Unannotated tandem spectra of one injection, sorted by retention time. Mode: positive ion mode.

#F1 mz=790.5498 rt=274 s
790.5558  10000; 756.5552  3533; 184.0733  3289; 772.5455  3113; 754.5349  814; 671.4405  392; 702.4735  279; 729.3418  213; 399.2276  197; 755.5500  181; 756.5911  145; 728.1093  142

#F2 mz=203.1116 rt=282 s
101.0092  10000; 82.9992  7178; 143.0558  5244; 203.1122  2720; 161.0671  2268; 119.0201  2170; 143.0186  1409; 101.9497  574; 161.0959  515; 151.0742  499

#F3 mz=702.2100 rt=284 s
702.2116  10000; 355.0680  6240; 371.0995  5459; 445.1152  4343; 429.0827  3398; 341.0170  2479; 667.1837  1464; 281.0488  1350; 297.0850  1028; 223.0611  757; 266.9991  756; 373.0843  518; 644.3041  379; 299.0565  361; 644.2612  303; 73.0478  280; 519.1272  272

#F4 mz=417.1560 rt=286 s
417.1587  10000; 190.9418  1346; 148.9002  1100; 252.9440  1085; 208.9591  845; 356.8548  736; 252.9135  620; 356.9841  552; 313.0101  517; 229.0102  442; 215.1470  429; 147.1168  236; 398.8071  195; 192.9097  135; 147.0252  118

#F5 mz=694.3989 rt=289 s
694.3993  10000; 579.5350  4084; 74.0981  776; 621.3046  660; 509.1965  354; 269.7243  193; 579.5624  189; 117.0929  170

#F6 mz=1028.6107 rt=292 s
621.3093  10000; 638.3371  3052; 1028.6125  1059; 565.2462  709; 509.1846  462

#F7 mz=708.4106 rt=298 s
708.4097  10000; 88.1125  1891; 282.0551  911; 599.8725  569; 481.9332  510; 609.9090  383; 184.0851  210; 646.1561  197; 283.0479  130; 225.0456  116

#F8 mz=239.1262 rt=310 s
163.0750  10000; 105.0331  4810; 239.1280  1996; 59.0516  992; 119.0890  960; 178.9871  903; 77.0402  798; 160.9955  595; 152.9164  580; 98.9773  555; 222.1575  525; 152.0602  506; 223.1199  438; 180.9816  434; 117.0924  413; 133.0896  406

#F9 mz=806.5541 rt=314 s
806.5466  10000; 661.4638  3689; 184.0724  2260; 690.4647  468; 706.4614  282; 550.3477  240; 689.4611  221; 660.4549  220; 760.5422  181; 693.4535  178

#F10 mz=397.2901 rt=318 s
397.2923  10000; 173.0394  2244; 149.0241  2096; 155.0302  1666; 285.1639  1469; 150.0251  1270; 256.9641  751; 276.9529  668; 250.0799  529; 380.2154  522; 216.9468  493; 380.1937  391; 188.8840  368; 274.9865  333; 262.1503  325; 123.1168  297; 352.9780  251; 310.9688  236; 59.0678  103

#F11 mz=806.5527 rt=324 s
806.5512  10000; 661.4653  4651; 184.0729  2590; 760.5425  353; 550.3473  344; 706.4630  309; 621.4376  291; 660.4554  276; 650.4396  267; 606.4092  255; 537.3419  228; 693.4547  222

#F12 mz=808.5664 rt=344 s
808.5614  10000; 184.0727  1305; 650.4370  603; 537.3454  299; 621.4350  272; 550.3478  213; 649.4250  150; 666.4302  146; 590.3556  146; 606.4081  126; 354.1333  116; 678.4695  112; 370.1741  96; 341.1192  95; 805.9567  93; 625.5146  85; 649.4639  82; 222.0859  79; 762.5510  77; 366.2033  77; 749.5023  75; 589.3456  75; 371.1742  72; 620.4257  68; 569.3271  64; 372.1782  63; 653.4134  63; 494.2831  56; 480.2695  54; 478.3223  52

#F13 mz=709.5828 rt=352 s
709.5827  10000; 650.5084  3069; 526.5151  1406; 520.5034  167; 502.4980  131

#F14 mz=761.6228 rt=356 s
703.5717  10000; 184.0727  5073

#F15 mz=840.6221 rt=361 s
782.5687  10000; 840.6143  3210; 184.0730  1174

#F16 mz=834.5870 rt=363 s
834.5820  10000; 689.4950  3501; 184.0728  2019; 678.4662  400; 578.3788  298; 565.3718  291; 649.4619  285; 788.5761  274; 634.4385  265; 734.4955  244; 688.4857  213; 721.4879  205; 690.5052  162; 222.0883  161; 718.4960  146

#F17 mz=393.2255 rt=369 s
149.0228  10000; 150.0261  6499; 151.0268  4019; 280.1678  857; 281.1658  832; 71.0867  674; 168.0322  663; 169.0395  564; 167.0313  533; 168.0427  420

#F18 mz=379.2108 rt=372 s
214.9526  10000; 275.0127  7759; 256.9653  5293; 149.0230  4319; 379.2110  1608; 162.9495  1405; 258.9456  886; 258.9592  886; 232.9631  840; 101.0571  830; 172.9475  724; 98.9704  547

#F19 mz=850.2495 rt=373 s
850.2479  10000; 355.0700  4460; 371.1011  3699; 445.1186  2134; 429.0884  1903; 815.2105  1704; 341.0179  957; 281.0507  870; 503.1076  627; 519.1407  444; 297.0825  406; 223.0637  366; 577.1219  361; 266.9990  353; 299.0601  235; 359.0286  230; 415.0365  201

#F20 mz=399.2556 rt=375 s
319.1921  10000; 399.2519  5649; 337.2029  2837; 320.1954  2318; 199.0749  1929; 338.9625  915; 320.2109  815; 299.1664  645; 356.9870  626; 295.1899  569; 239.2366  512; 163.0122  476; 314.2156  440

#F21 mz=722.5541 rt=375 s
722.5592  10000; 184.0743  1187; 186.0772  327; 184.0669  325; 185.0711  310; 624.5341  269; 313.1495  254; 607.5540  177; 315.1256  128

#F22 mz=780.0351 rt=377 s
759.5702  10000; 758.5726  7324; 760.5786  7188; 184.0746  6738; 758.5435  2183; 721.4622  885; 597.4944  805; 721.4736  693; 760.5486  553; 757.1049  552; 186.0792  547; 502.3263  450; 185.0741  409

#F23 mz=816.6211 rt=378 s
758.5657  10000; 816.6165  1720; 184.0730  1311

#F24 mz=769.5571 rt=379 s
758.5645  10000; 184.0735  2432; 721.4753  1613; 580.5379  1591; 597.4818  1242; 502.3289  460; 759.5786  404

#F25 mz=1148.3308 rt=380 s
780.5493  10000; 758.5681  7339; 1148.3396  7012; 721.4748  778; 184.0722  562

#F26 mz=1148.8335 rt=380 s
758.5671  10000; 1148.8344  5483; 780.5501  4419; 781.5545  1704; 759.5720  989; 184.0734  422

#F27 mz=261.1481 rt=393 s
98.9759  10000; 99.9769  3984; 159.0300  2869; 140.0004  2690; 201.0560  2581; 141.0069  2341; 160.0037  2302; 158.9977  2295; 141.0390  2161; 182.9949  1641; 201.0217  1290; 160.0485  1151; 115.0226  976; 140.9816  720

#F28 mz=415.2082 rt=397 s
415.2131  10000; 303.0870  717; 256.9645  600; 250.9684  474; 190.9072  310; 88.1118  211; 256.9883  120; 98.9739  74

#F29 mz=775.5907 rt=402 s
775.5911  10000; 184.0717  1200; 760.5833  936; 767.5894  829; 766.5771  586; 715.4484  523; 773.5795  411; 772.5936  399; 185.0759  359; 723.4971  354; 386.2744  353; 766.6013  315; 599.5033  244; 768.5554  221; 756.5687  220; 731.4777  216; 385.2684  204; 186.0766  196; 578.5303  173; 577.5138  173; 768.5872  166; 756.5358  165; 707.5024  159; 634.5325  151; 761.5945  132; 760.6268  132; 767.5708  111; 413.2622  97; 725.5126  97; 716.5500  96; 390.2787  95; 768.6253  66; 715.4880  53; 445.2068  51

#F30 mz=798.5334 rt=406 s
391.2853  10000; 184.0736  4877; 739.4686  4768; 149.0235  2496; 738.4791  1852; 279.1559  1413; 167.0354  1174; 113.1328  581; 408.3053  442

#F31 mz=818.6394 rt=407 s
760.5814  10000; 184.0733  1621; 818.6360  1299

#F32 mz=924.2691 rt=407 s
924.2693  10000; 355.0690  2783; 371.1011  2734; 429.0877  2343; 445.1198  1696; 889.2324  1470; 341.0181  712; 281.0515  579; 503.1081  332; 519.1389  320; 223.0621  214; 297.0816  191; 359.0263  190; 266.9994  188; 415.0397  160; 651.1428  134; 299.0615  124

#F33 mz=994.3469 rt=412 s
994.3356  10000; 808.5788  5718; 809.5744  4072; 786.5977  3472; 932.5288  3306; 810.5818  2092; 963.0374  1801; 88.1117  1742; 920.0273  1407; 794.6161  1309; 787.5822  1302; 787.6127  1302; 808.6154  880; 782.5620  865; 184.0756  630; 972.1141  482; 959.2989  479; 810.6072  440; 788.6241  435; 737.2142  420; 586.4320  375; 281.0470  259

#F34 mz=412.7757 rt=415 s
319.1960  10000; 412.7770  3770; 337.2007  2822; 323.2236  870; 341.2635  497

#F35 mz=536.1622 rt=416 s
281.0506  10000; 536.1597  8262; 299.0596  3430; 503.1119  2939; 519.1544  2389; 326.9599  2369; 415.0372  2135; 519.1314  1791; 341.0196  1290; 147.0642  1165; 256.9691  1120; 299.0759  604; 73.0497  448

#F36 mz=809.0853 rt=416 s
749.5101  10000; 625.5158  9310; 603.5388  2482; 809.0876  1294; 146.9819  918; 750.5123  772; 787.5956  597; 626.5259  445; 786.5956  443; 626.5087  425

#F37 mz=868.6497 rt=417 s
810.5975  10000; 868.6593  1026; 184.0731  923; 808.5781  833; 683.4365  443

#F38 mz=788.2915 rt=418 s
184.0734  10000; 185.0760  1468; 124.9993  405

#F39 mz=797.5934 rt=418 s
786.5967  10000; 184.0733  1913; 749.5179  1461; 625.5226  926; 603.5334  513; 502.3344  486

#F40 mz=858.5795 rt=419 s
799.5114  10000; 675.5499  6212; 808.5625  2912; 675.5158  2662; 786.6034  1914; 855.8591  999; 799.5542  965

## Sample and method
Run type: pooled QC
Project: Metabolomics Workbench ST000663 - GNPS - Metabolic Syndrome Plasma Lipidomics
